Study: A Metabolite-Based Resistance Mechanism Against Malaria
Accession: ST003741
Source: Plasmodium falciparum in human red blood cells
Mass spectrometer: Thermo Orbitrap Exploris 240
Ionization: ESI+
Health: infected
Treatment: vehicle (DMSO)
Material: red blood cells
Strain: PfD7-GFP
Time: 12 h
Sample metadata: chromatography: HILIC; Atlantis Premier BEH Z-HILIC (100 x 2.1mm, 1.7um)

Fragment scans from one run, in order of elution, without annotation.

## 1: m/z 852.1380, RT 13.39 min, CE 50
98.962 / 29
110.071 / 100
169.094 / 31
373.218 / 37
389.845 / 27

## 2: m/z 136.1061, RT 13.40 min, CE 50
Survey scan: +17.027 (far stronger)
89.097 / 100
136.106 / 28

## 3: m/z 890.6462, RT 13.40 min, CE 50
400.166 / 65
461.791 / 56
653.375 / 55
654.362 / 79
767.439 / 100

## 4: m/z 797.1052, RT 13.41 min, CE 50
635.362 / 100

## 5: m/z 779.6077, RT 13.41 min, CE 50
1030.767 / 88
1082.392 / 78
2424.936 / 100

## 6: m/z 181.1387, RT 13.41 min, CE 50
58.023 / 27
61.059 / 37
74.079 / 100
74.944 / 27
82.023 / 27
127.841 / 29
178.111 / 29

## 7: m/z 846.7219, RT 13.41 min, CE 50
476.474 / 79
698.669 / 100

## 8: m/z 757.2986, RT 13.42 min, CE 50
757.063 / 100
1007.836 / 99

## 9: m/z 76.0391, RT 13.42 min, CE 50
45.444 / 86
46.150 / 76
49.566 / 82
49.888 / 69
50.910 / 89
55.009 / 82
76.039 / 100

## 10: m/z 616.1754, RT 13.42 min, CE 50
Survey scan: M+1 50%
173.021 / 10
483.115 / 12
497.142 / 48
498.151 / 100
557.162 / 70
616.173 / 97

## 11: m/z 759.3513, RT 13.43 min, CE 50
84.081 / 81
86.096 / 46
110.071 / 100
125.003 / 36
129.103 / 53
327.957 / 36
479.670 / 31

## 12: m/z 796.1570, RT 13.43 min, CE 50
167.623 / 82
172.754 / 100
239.080 / 83
278.642 / 89
410.457 / 85
520.423 / 89

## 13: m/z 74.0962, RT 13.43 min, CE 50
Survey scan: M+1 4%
46.065 / 10
74.096 / 100

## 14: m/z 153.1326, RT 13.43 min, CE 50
59.060 / 3
89.097 / 100
136.106 / 19
153.133 / 3

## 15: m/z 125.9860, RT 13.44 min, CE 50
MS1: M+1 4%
44.847 / 52
69.127 / 59
82.830 / 57
84.960 / 79
108.044 / 100
108.582 / 51
108.833 / 56

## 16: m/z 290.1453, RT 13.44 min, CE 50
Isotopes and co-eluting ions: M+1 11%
70.065 / 100
109.108 / 54
110.059 / 52
136.036 / 49
175.118 / 64
272.201 / 57

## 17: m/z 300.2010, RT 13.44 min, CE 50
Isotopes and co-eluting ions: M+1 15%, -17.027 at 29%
56.548 / 68
72.519 / 64
79.927 / 71
109.777 / 65
197.065 / 67
228.425 / 100
282.033 / 67

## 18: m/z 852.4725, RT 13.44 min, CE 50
99.689 / 23
110.071 / 100
112.794 / 21
120.081 / 37
122.608 / 20
232.609 / 23

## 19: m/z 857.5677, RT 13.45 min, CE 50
469.095 / 84
567.377 / 100

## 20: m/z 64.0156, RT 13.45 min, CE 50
42.046 / 99
43.470 / 93
46.215 / 85
55.274 / 100
61.591 / 81

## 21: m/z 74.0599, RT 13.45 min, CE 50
46.065 / 100
74.060 / 8

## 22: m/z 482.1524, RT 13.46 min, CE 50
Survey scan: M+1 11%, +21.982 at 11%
61.878 / 84
94.279 / 74
94.288 / 100
112.805 / 84

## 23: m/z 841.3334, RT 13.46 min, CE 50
524.244 / 50
654.350 / 100
767.445 / 92

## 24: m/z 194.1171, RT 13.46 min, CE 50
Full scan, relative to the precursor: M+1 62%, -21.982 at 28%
58.065 / 33
107.049 / 25
135.044 / 100
194.117 / 60

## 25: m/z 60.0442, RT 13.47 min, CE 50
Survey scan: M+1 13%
42.034 / 2
43.018 / 40
60.044 / 100

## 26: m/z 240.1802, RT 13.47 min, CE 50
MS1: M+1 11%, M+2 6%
50.946 / 97
155.201 / 90
160.975 / 100
208.213 / 85

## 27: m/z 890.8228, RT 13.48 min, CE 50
516.986 / 74
534.448 / 72
535.191 / 66
583.651 / 74
616.521 / 82
654.358 / 95
655.375 / 95
767.446 / 97
772.422 / 100

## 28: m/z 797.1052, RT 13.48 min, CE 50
449.348 / 88
475.823 / 78
569.781 / 82
586.803 / 90
638.357 / 100
650.453 / 88
654.348 / 99
743.747 / 75
778.935 / 72
779.312 / 74
781.910 / 77
785.213 / 86

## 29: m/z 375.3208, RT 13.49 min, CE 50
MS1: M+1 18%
78.694 / 98
78.836 / 94
105.847 / 98
180.944 / 84
306.467 / 100

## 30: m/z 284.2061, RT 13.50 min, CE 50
77.360 / 99
108.654 / 93
133.001 / 100
166.936 / 94

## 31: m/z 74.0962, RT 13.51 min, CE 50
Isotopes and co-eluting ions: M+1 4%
46.065 / 12
74.096 / 100

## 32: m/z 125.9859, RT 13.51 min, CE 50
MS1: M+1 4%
42.676 / 39
44.733 / 38
84.959 / 62
86.218 / 44
108.045 / 100
113.351 / 41
117.527 / 46

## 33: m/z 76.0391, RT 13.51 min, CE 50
73.188 / 100

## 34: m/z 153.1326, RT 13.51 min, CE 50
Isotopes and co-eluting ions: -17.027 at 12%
40.465 / 15
40.553 / 16
42.445 / 14
89.098 / 100
96.371 / 17
97.795 / 15
103.564 / 15
125.305 / 14
136.106 / 19

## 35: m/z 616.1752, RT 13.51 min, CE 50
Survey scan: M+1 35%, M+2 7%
497.141 / 51
498.151 / 90
539.528 / 11
557.161 / 80
616.176 / 100

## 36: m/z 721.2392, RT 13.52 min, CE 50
84.081 / 100
86.096 / 50
96.943 / 37
110.071 / 66
129.900 / 42
319.090 / 46
579.405 / 47
619.551 / 45

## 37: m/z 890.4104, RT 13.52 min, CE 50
425.037 / 62
467.250 / 100
654.361 / 73
682.737 / 74
782.167 / 66
877.186 / 74

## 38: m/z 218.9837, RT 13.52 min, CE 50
65.039 / 78
66.968 / 26
83.049 / 32
89.118 / 30
93.034 / 71
121.028 / 100
136.932 / 59
139.039 / 30
163.163 / 37

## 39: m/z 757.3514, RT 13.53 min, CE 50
789.518 / 96
1169.288 / 91
1404.703 / 100
4457.899 / 91

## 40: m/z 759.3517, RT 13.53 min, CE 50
84.081 / 71
86.096 / 46
100.176 / 22
110.071 / 100
228.422 / 33
340.440 / 25

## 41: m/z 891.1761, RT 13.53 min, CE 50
441.196 / 71
553.311 / 83
654.357 / 87
767.452 / 91
850.473 / 100
866.490 / 97

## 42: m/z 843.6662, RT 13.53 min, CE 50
405.294 / 95
554.682 / 84
631.755 / 100

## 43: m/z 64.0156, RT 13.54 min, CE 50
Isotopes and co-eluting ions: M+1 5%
51.538 / 100
52.031 / 85
52.301 / 87
52.552 / 92

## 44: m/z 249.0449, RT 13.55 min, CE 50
55.892 / 70
77.027 / 77
83.075 / 63
120.084 / 66
124.018 / 100

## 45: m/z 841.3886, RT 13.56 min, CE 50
654.355 / 100
767.443 / 79

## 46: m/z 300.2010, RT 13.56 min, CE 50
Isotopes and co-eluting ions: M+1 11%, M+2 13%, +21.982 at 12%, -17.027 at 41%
55.432 / 85
57.357 / 100
73.216 / 93
95.255 / 75
215.115 / 78
261.795 / 76

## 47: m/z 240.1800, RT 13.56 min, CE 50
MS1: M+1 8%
53.850 / 80
59.633 / 81
157.000 / 100

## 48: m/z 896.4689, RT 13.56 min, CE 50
1128.458 / 100
3892.848 / 94

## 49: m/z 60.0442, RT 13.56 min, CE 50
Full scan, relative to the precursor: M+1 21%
42.034 / 2
43.018 / 34
60.044 / 100

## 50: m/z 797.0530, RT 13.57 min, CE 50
408.548 / 82
516.377 / 95
692.767 / 100

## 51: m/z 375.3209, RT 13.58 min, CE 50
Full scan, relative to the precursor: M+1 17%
84.090 / 89
93.763 / 90
95.273 / 100
188.770 / 99
197.729 / 90
202.581 / 83
204.621 / 96
241.817 / 95

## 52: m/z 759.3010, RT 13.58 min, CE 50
84.080 / 88
86.097 / 46
110.071 / 100
120.081 / 38
129.103 / 51

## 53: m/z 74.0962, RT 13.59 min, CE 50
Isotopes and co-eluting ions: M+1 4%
46.065 / 10
74.096 / 100

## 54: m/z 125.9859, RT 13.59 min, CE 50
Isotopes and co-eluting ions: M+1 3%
64.903 / 45
84.960 / 45
95.001 / 44
108.044 / 100

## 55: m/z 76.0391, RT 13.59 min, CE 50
55.799 / 78
64.700 / 100
76.039 / 100

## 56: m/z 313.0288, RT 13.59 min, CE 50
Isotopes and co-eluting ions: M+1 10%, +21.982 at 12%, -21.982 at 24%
51.841 / 87
57.883 / 83
224.776 / 86
228.433 / 100
295.453 / 91

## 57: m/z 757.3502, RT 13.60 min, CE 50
713.918 / 100

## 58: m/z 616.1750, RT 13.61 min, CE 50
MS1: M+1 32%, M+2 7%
111.919 / 11
315.285 / 12
482.119 / 11
483.125 / 16
497.140 / 65
498.149 / 88
557.163 / 77
616.176 / 100

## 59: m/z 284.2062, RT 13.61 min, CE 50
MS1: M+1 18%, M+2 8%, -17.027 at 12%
75.985 / 100
155.188 / 89
161.795 / 95
220.114 / 87

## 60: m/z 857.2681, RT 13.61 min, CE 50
809.278 / 100

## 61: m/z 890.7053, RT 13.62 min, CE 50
486.631 / 43
654.361 / 93
767.444 / 100
768.458 / 47

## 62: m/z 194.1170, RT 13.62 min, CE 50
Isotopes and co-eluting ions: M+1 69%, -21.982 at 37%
58.065 / 33
107.049 / 20
107.934 / 6
135.044 / 100
194.118 / 50

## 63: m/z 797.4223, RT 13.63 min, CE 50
654.366 / 91
762.381 / 100
